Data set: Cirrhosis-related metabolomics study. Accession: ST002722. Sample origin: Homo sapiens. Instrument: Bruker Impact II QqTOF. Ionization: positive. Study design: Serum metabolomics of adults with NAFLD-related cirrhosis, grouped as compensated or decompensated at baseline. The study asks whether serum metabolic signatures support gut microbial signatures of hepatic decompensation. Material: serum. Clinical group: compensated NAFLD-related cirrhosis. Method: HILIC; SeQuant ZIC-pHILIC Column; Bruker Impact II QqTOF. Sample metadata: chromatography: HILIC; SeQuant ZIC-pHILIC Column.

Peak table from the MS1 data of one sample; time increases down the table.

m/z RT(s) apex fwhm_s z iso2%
82.026 1435 6.5e2 22 - -
175.026 1436 8.1e2 21 - -
163.016 1437 9.9e2 29 - -
177.006 1437 6.7e2 1 - -
217.036 1438 9.6e2 18 - -
123.055 1438 5.3e2 3 - -
143.052 1439 5.4e2 3 - -
305.966 1440 5.7e2 2 - -
235.048 1441 5.6e2 11 - -
329.210 1443 7.6e2 12 - -
235.047 1444 5.5e2 4 - -
163.016 1445 8.1e2 25 - -
329.210 1451 7.3e2 4 - -
205.064 1452 4.5e2 2 - -
158.994 1452 7.6e2 22 - -
315.231 1453 1.3e3 69 - -
155.972 1454 3.9e2 3 - -
235.048 1454 5.3e2 7 - -
305.967 1455 6.5e2 14 - -
175.026 1456 8.2e2 33 - -
82.026 1456 6.0e2 4 - -
104.992 1457 7.9e2 13 - -
81.031 1457 7.6e2 8 - -
125.070 1457 4.9e2 8 - -
305.965 1461 4.1e2 4 - -
116.985 1462 5.8e2 5 - -
81.031 1464 7.1e2 37 - -
235.047 1466 5.6e2 3 - -
219.053 1466 4.9e2 4 - -
125.070 1466 5.9e2 9 - -
177.005 1466 6.4e2 13 - -
157.015 1467 9.1e2 15 - -
82.026 1467 7.7e2 32 - -
173.984 1471 5.1e2 2 - -
132.101 1474 3.9e2 3 - -
315.231 1474 1.2e3 11 - -
329.211 1475 7.2e2 20 - -
158.995 1475 8.4e2 24 - -
163.016 1475 7.4e2 13 - -
73.065 1475 4.4e2 2 - -
305.965 1476 4.6e2 2 - -
116.985 1477 5.5e2 8 - -
177.006 1478 5.2e2 4 - -
155.973 1478 8.0e2 4 - -
305.968 1479 6.5e2 2 - -
177.006 1480 5.4e2 4 - -
315.233 1480 9.8e2 3 - -
163.014 1480 5.5e2 3 - -
125.070 1481 4.4e2 2 - -
155.972 1481 7.4e2 16 - -
217.035 1481 6.2e2 3 - -
305.966 1482 8.2e2 3 - -
162.032 1483 5.2e2 2 - -
315.231 1485 1.3e3 19 - -
143.052 1485 8.3e2 34 - -
73.064 1485 5.9e2 5 - -
177.005 1487 6.0e2 3 - -
219.053 1487 6.1e2 8 - -
116.985 1487 7.4e2 15 - -
125.071 1490 5.7e2 2 - -
235.046 1496 5.3e2 3 - -
329.211 1497 7.8e2 25 - -
125.070 1497 6.9e2 2 - -
175.026 1497 7.5e2 23 - -
131.116 1499 4.7e2 2 - -
217.034 1499 8.0e2 3 - -
116.985 1499 4.7e2 7 - -
217.037 1500 7.6e2 33 - -
163.016 1501 8.3e2 31 - -
235.048 1502 5.9e2 4 - -
104.992 1503 8.5e2 32 - -
203.074 1503 4.6e2 2 - -
305.967 1503 4.5e2 2 - -
162.032 1504 5.1e2 3 - -
147.111 1505 4.1e2 2 - -
177.005 1505 5.7e2 16 - -
155.972 1506 6.4e2 6 - -
235.048 1506 4.7e2 4 - -
82.026 1507 7.2e2 11 - -
158.995 1508 7.0e2 17 - -
329.210 1511 7.5e2 16 - -
155.973 1511 6.6e2 2 - -
221.087 1512 7.1e2 13 - -
175.026 1512 8.6e2 21 - -
82.026 1515 5.8e2 4 - -
203.075 1515 5.4e2 7 - -
125.069 1516 4.6e2 3 - -
159.049 1516 6.2e2 8 - -
305.967 1519 4.7e2 3 - -
116.985 1521 5.0e2 5 - -
82.026 1521 6.3e2 10 - -
104.992 1522 6.1e2 15 - -
163.016 1522 6.9e2 12 - -
159.048 1524 4.3e2 4 - -
116.985 1526 4.9e2 6 - -
132.101 1526 4.1e2 5 - -
141.038 1527 4.3e2 6 - -
201.059 1527 4.7e2 3 - -
177.006 1528 6.6e2 14 - -
203.075 1528 5.8e2 8 - -
